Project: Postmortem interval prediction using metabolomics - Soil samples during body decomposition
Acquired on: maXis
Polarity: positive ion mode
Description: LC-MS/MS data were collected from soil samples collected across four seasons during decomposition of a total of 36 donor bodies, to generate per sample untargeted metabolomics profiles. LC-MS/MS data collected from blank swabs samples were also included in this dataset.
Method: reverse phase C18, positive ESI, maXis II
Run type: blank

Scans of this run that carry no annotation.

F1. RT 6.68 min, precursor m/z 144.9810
DOMINANT [60-100%]: 121.964; 144.984. MINOR [5-25%]: 121.942; 123.948; 123.962.

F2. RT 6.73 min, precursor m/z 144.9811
DOMINANT [60-100%]: 121.966. MAJOR [25-60%]: 103.956; 121.939; 131.961.

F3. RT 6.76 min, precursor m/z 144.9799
DOMINANT [60-100%]: 121.967; 144.983.

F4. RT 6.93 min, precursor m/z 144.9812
DOMINANT [60-100%]: 121.962. MAJOR [25-60%]: 103.955.

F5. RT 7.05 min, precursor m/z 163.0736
DOMINANT [60-100%]: 105.036. MAJOR [25-60%]: 106.041.

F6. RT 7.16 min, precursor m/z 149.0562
DOMINANT [60-100%]: 149.059. MINOR [5-25%]: 105.035. TRACE [0-5%]: 133.945.

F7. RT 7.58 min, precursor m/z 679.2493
DOMINANT [60-100%]: 365.135. MAJOR [25-60%]: 337.104. MINOR [5-25%]: 338.109; 366.137. TRACE [0-5%]: 108.086; 117.093; 175.137; 232.891; 233.078; 243.070; 244.081; 244.118; 265.165; 279.133; 291.229; 293.146; 311.323; 336.990; 338.048; 339.109; 340.660; 365.222; 366.051; 367.143; 384.291; 389.247; 447.294; 457.723.

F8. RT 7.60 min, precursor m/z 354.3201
DOMINANT [60-100%]: 331.206; 331.307. MAJOR [25-60%]: 225.131; 243.219; 298.194; 299.258; 330.995; 331.270; 332.176; 343.974; 349.297; 352.215. MINOR [5-25%]: 221.234; 329.945.

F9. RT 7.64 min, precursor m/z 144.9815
DOMINANT [60-100%]: 121.966; 144.981. MINOR [5-25%]: 122.939; 122.972; 123.969.

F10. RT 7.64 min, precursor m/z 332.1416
DOMINANT [60-100%]: 149.056. MINOR [5-25%]: 149.002; 149.027; 150.067; 151.066; 203.062; 206.903; 207.122; 289.076; 315.125; 316.130.

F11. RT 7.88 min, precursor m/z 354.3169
DOMINANT [60-100%]: 331.301; 332.307; 354.315. MAJOR [25-60%]: 78.041; 331.257. MINOR [5-25%]: 93.037; 95.010; 158.956; 176.229; 216.916; 226.955; 283.257; 313.289; 328.158; 335.272; 337.285; 349.304; 352.143. TRACE [0-5%]: 170.082.

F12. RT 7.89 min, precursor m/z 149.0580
DOMINANT [60-100%]: 149.058. MAJOR [25-60%]: 105.019.

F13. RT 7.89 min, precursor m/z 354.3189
DOMINANT [60-100%]: 354.320. MAJOR [25-60%]: 150.061; 271.260; 291.267; 313.234; 313.292; 319.304; 331.297; 331.938. MINOR [5-25%]: 111.053; 159.125; 261.233; 319.706; 331.237; 332.247; 332.293.

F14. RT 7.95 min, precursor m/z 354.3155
DOMINANT [60-100%]: 331.301; 354.313. MAJOR [25-60%]: 135.089; 156.141; 223.133; 315.263; 331.256; 352.235; 352.346. MINOR [5-25%]: 241.134; 349.312; 351.018.

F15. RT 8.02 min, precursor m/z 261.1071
DOMINANT [60-100%]: 261.109. MINOR [5-25%]: 261.047. TRACE [0-5%]: 260.349; 261.284; 261.593.

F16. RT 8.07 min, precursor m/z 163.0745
DOMINANT [60-100%]: 163.071. MAJOR [25-60%]: 105.031.

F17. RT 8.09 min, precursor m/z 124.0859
DOMINANT [60-100%]: 124.089. MINOR [5-25%]: 115.966.

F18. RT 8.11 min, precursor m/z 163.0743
DOMINANT [60-100%]: 163.074. MAJOR [25-60%]: 105.034.

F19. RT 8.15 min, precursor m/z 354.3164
DOMINANT [60-100%]: 354.315. MAJOR [25-60%]: 313.292; 331.291; 333.293. MINOR [5-25%]: 181.153; 226.923; 332.301; 349.272. TRACE [0-5%]: 186.952.

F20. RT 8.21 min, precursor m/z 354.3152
DOMINANT [60-100%]: 354.317. MAJOR [25-60%]: 95.015; 313.241; 313.283; 331.294. MINOR [5-25%]: 75.027; 97.113; 99.066; 131.092; 216.900; 230.148; 239.134; 292.886; 331.223; 332.251; 332.301; 332.327; 349.301; 350.311; 352.196; 352.765.

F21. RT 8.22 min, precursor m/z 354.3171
DOMINANT [60-100%]: 354.316. MAJOR [25-60%]: 331.298. MINOR [5-25%]: 145.115; 196.202; 233.094; 239.138; 263.029; 307.173; 313.286; 314.292; 315.284; 332.212; 332.305; 337.348; 349.161; 352.215. TRACE [0-5%]: 77.000; 326.219.

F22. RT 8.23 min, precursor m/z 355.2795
DOMINANT [60-100%]: 355.281. MAJOR [25-60%]: 331.287; 331.310. MINOR [5-25%]: 90.978; 101.061; 109.046; 118.072; 213.197; 238.104; 289.228; 313.282; 332.290; 332.905; 333.324; 350.328; 353.280. TRACE [0-5%]: 158.955.

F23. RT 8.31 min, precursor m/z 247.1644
DOMINANT [60-100%]: 124.088. MINOR [5-25%]: 125.093; 133.098; 206.146.

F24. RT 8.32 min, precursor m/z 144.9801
DOMINANT [60-100%]: 144.984. MAJOR [25-60%]: 121.968. MINOR [5-25%]: 103.958; 121.925. TRACE [0-5%]: 122.972; 131.964.

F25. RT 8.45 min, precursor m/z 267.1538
DOMINANT [60-100%]: 233.224; 249.123; 265.137. MAJOR [25-60%]: 125.099.

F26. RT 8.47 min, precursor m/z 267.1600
DOMINANT [60-100%]: 267.157. MINOR [5-25%]: 132.976; 206.954; 248.953; 249.148.

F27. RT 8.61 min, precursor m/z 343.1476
DOMINANT [60-100%]: 163.076. MINOR [5-25%]: 105.031; 163.048; 164.059; 165.173; 341.272.

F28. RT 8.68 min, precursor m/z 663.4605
DOMINANT [60-100%]: 495.268; 551.323; 607.382. MAJOR [25-60%]: 251.047; 327.076; 383.137; 439.197; 440.212; 496.269; 552.331. MINOR [5-25%]: 95.086; 284.943; 293.014; 313.182; 328.082; 337.104; 345.180; 351.097; 384.141; 388.001; 440.178; 495.158; 495.368; 496.215; 497.239; 497.278; 544.495; 551.202; 552.250; 553.340; 554.329; 607.277; 608.321; 608.405; 616.207; 621.342.

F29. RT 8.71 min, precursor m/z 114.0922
DOMINANT [60-100%]: 114.091. MAJOR [25-60%]: 113.099. MINOR [5-25%]: 114.025.

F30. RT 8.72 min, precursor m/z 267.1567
DOMINANT [60-100%]: 181.071; 249.138; 265.136. MAJOR [25-60%]: 85.995; 157.003; 187.109; 231.105.

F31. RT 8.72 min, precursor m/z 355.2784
DOMINANT [60-100%]: 355.280. MINOR [5-25%]: 139.099; 190.899; 191.055; 266.246; 276.843; 286.843; 305.336; 310.265; 321.126. TRACE [0-5%]: 223.204; 352.167; 353.357.

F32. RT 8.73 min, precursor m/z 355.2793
DOMINANT [60-100%]: 355.282. MINOR [5-25%]: 215.069; 222.031; 335.156; 353.215; 353.275.

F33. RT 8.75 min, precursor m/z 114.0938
DOMINANT [60-100%]: 114.092. MINOR [5-25%]: 113.987.

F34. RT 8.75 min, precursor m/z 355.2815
DOMINANT [60-100%]: 355.281. MINOR [5-25%]: 272.761; 349.787; 353.212. TRACE [0-5%]: 177.916; 256.996.

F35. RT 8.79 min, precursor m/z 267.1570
DOMINANT [60-100%]: 233.076; 249.142; 250.146. MAJOR [25-60%]: 231.200; 249.054. MINOR [5-25%]: 251.181.

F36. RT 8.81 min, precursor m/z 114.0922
DOMINANT [60-100%]: 114.094. MAJOR [25-60%]: 114.081. MINOR [5-25%]: 114.030.

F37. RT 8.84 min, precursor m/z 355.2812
DOMINANT [60-100%]: 355.279. MINOR [5-25%]: 240.006; 241.170; 294.945; 299.245; 353.153. TRACE [0-5%]: 206.815; 316.915; 332.272; 353.077; 353.206.

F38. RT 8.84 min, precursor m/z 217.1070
DOMINANT [60-100%]: 217.104. MINOR [5-25%]: 98.035; 123.112; 175.111; 205.889.

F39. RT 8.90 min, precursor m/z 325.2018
DOMINANT [60-100%]: 325.199. MINOR [5-25%]: 97.106; 284.015. TRACE [0-5%]: 142.872.

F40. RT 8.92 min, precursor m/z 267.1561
DOMINANT [60-100%]: 109.064; 232.136. MAJOR [25-60%]: 249.124.
